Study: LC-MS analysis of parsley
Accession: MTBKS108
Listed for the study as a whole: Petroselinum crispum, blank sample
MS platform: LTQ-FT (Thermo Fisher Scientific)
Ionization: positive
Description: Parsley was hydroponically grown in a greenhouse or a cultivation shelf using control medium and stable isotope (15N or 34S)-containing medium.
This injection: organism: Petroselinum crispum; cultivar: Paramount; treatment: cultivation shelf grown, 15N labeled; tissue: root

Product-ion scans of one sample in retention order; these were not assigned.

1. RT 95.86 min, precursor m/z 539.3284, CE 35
mzs = [183.1400, 269.2536, 281.2934, 282.3533, 289.3172, 295.1912, 313.2206, 365.2066, 367.3660, 373.3640, 377.1592, 391.2678, 393.0626, 409.3932, 435.3337, 465.4398, 475.3477, 479.4005, 481.1782, 493.2794, 494.5013, 498.1126, 503.4595, 506.7285, 507.5046, 511.6165, 520.5988, 521.5626]
intensities = [9, 17, 18, 10, 3, 7, 100, 3, 3, 10, 3, 22, 3, 7, 5, 4, 10, 16, 9, 8, 3, 3, 5, 5, 8, 4, 23, 50]

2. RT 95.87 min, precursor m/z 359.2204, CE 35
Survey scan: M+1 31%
mzs = [117.0477, 131.0666, 133.0668, 134.9805, 145.0780, 151.1267, 159.0557, 161.1079, 162.9590, 164.9972, 173.0890, 187.1773, 189.1203, 191.0619, 201.1076, 203.1531, 211.2096, 215.2332, 219.1333, 229.2223, 247.1630, 251.2221, 257.0890, 275.1545, 313.1356, 327.3237, 340.3758, 341.3079]
intensities = [6, 6, 8, 7, 9, 7, 8, 6, 6, 11, 6, 12, 6, 9, 9, 8, 6, 6, 32, 8, 8, 22, 13, 33, 7, 6, 100, 96]

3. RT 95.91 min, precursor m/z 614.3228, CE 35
mzs = [209.1413, 251.0757, 293.2023, 325.1245, 425.5175, 429.4375, 467.4838, 481.6588, 509.6636, 518.4313, 525.3924, 528.7756, 529.9676, 540.4885, 550.4621, 551.5326, 553.4128, 554.3251, 567.6718, 568.5605, 569.4765, 577.4427, 578.4832, 579.4655, 585.5616, 595.5143, 596.5181, 597.3090]
intensities = [14, 18, 16, 15, 13, 15, 16, 13, 17, 13, 19, 11, 11, 12, 12, 13, 34, 16, 41, 16, 14, 11, 23, 12, 15, 100, 85, 37]

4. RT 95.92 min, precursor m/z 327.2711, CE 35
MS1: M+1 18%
mzs = [123.1427, 129.0258, 143.0928, 155.1633, 169.1344, 199.0572, 213.0843, 214.1701, 227.1316, 228.1732, 249.1904, 250.2122, 271.2667, 281.3000, 282.3343, 284.2348, 285.3068, 291.2433, 292.2827, 299.2630, 309.2972, 310.3794]
intensities = [3, 6, 6, 4, 4, 7, 7, 4, 7, 5, 10, 6, 12, 5, 4, 4, 4, 4, 3, 5, 100, 83]

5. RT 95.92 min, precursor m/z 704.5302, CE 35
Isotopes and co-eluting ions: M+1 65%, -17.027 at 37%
mzs = [287.2895, 331.3337, 419.1163, 450.7090, 488.5366, 500.4418, 503.4533, 518.6628, 604.1228, 614.6102, 616.3833, 619.6373, 641.7120, 644.0245, 644.7578, 649.6511, 659.6146, 661.3535, 668.4604, 672.7762, 673.6100, 675.8372, 676.6109, 677.7036, 685.6628, 686.4536, 687.6732, 694.5464]
intensities = [35, 13, 11, 11, 13, 11, 15, 12, 37, 11, 12, 11, 20, 15, 12, 19, 25, 21, 12, 11, 13, 17, 17, 10, 46, 100, 15, 22]

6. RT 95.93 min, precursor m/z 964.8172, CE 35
mzs = [419.4698, 447.0922, 447.7755, 473.6675, 547.4909, 548.4233, 553.4650, 557.5873, 558.3625, 584.6130, 596.7796, 617.9129, 638.5242, 698.5504, 703.9648, 723.6673, 792.8437, 824.8527, 851.0392, 877.5937, 900.7289, 904.2540, 928.0950, 929.4896, 932.5770, 936.6310, 946.2144, 947.8775]
intensities = [14, 13, 17, 18, 25, 15, 21, 16, 15, 13, 15, 16, 14, 24, 13, 16, 20, 14, 14, 20, 26, 13, 12, 19, 100, 30, 72, 21]

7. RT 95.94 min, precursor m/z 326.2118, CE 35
mzs = [181.0720, 182.1429, 184.1490, 185.1566, 186.1404, 198.0382, 199.0797, 200.0847, 210.1251, 212.1838, 224.1186, 226.1571, 227.1212, 228.1152, 240.1570, 241.1293, 242.1730, 254.2651, 255.2285, 266.2604, 267.1728, 268.1996, 269.2495, 280.3035, 283.2362, 284.2274, 298.2909, 308.2783]
intensities = [3, 10, 8, 5, 5, 100, 4, 4, 4, 7, 5, 16, 19, 7, 22, 5, 5, 5, 4, 17, 4, 14, 25, 4, 41, 61, 24, 56]

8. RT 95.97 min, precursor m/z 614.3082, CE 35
mzs = [339.3907, 351.2559, 385.3058, 389.2906, 395.2603, 411.4431, 442.9308, 463.2930, 473.3970, 483.3768, 525.6201, 526.4038, 535.5408, 545.4510, 550.2275, 551.5941, 553.4729, 554.3519, 556.7894, 565.4061, 567.5153, 568.3763, 569.1387, 578.9490, 581.4650, 595.4734, 596.4372, 597.3841]
intensities = [12, 15, 14, 11, 15, 15, 11, 15, 16, 14, 21, 13, 13, 10, 32, 11, 42, 13, 16, 17, 46, 26, 16, 11, 12, 100, 79, 55]

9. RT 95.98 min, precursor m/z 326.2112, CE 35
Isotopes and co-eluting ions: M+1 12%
mzs = [182.1487, 184.0619, 185.1310, 186.1373, 198.0677, 199.0856, 210.1238, 212.0931, 224.1909, 226.1052, 227.1813, 228.1928, 233.1891, 240.1889, 241.1725, 242.1860, 254.1409, 266.2027, 267.2928, 268.2781, 269.1978, 270.2753, 280.3147, 282.3491, 283.2365, 284.2471, 298.2902, 308.2662]
intensities = [11, 11, 5, 4, 100, 9, 4, 8, 5, 16, 17, 7, 4, 19, 6, 4, 5, 18, 4, 15, 22, 6, 5, 11, 50, 58, 25, 60]

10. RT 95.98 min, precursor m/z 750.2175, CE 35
mzs = [429.4824, 477.3393, 503.4872, 542.1872, 543.4990, 551.6235, 569.5292, 571.5886, 583.4810, 587.5585, 589.4586, 601.2508, 617.4236, 619.6001, 648.5822, 661.5420, 675.5544, 687.7542, 689.1281, 703.3616, 704.4878, 705.7626, 714.2234, 717.6423, 718.5146, 721.6929, 731.5467, 732.5325]
intensities = [4, 6, 4, 5, 5, 5, 13, 5, 9, 100, 6, 6, 7, 13, 5, 4, 10, 9, 7, 8, 7, 15, 4, 5, 5, 12, 62, 14]

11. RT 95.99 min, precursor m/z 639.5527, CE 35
mzs = [249.1180, 281.2206, 283.3383, 344.9870, 369.4291, 371.3528, 386.7415, 387.3540, 389.3295, 390.3316, 406.0506, 406.9457, 407.9189, 429.1454, 429.9601, 467.3008, 513.5309, 555.3065, 581.9737, 593.6259, 595.6434, 603.4812, 607.7947, 611.6956, 612.6736, 620.9784, 621.6606, 622.5464]
intensities = [14, 8, 9, 8, 20, 31, 15, 49, 100, 24, 28, 76, 18, 9, 11, 9, 8, 12, 20, 7, 12, 10, 8, 48, 10, 12, 92, 51]

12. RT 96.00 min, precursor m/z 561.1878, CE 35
mzs = [233.1893, 273.1720, 311.3377, 325.1949, 369.3021, 371.1867, 373.1116, 389.4653, 399.4287, 431.2335, 447.5217, 457.3087, 461.2874, 472.6868, 473.5325, 497.4370, 499.5384, 501.5063, 515.3233, 516.4109, 517.5173, 525.3099, 527.3757, 529.2762, 530.4979, 533.4793, 542.5908, 543.4826]
intensities = [14, 11, 15, 11, 12, 12, 12, 21, 10, 14, 20, 11, 17, 18, 10, 23, 27, 32, 10, 10, 25, 15, 11, 40, 15, 16, 100, 92]
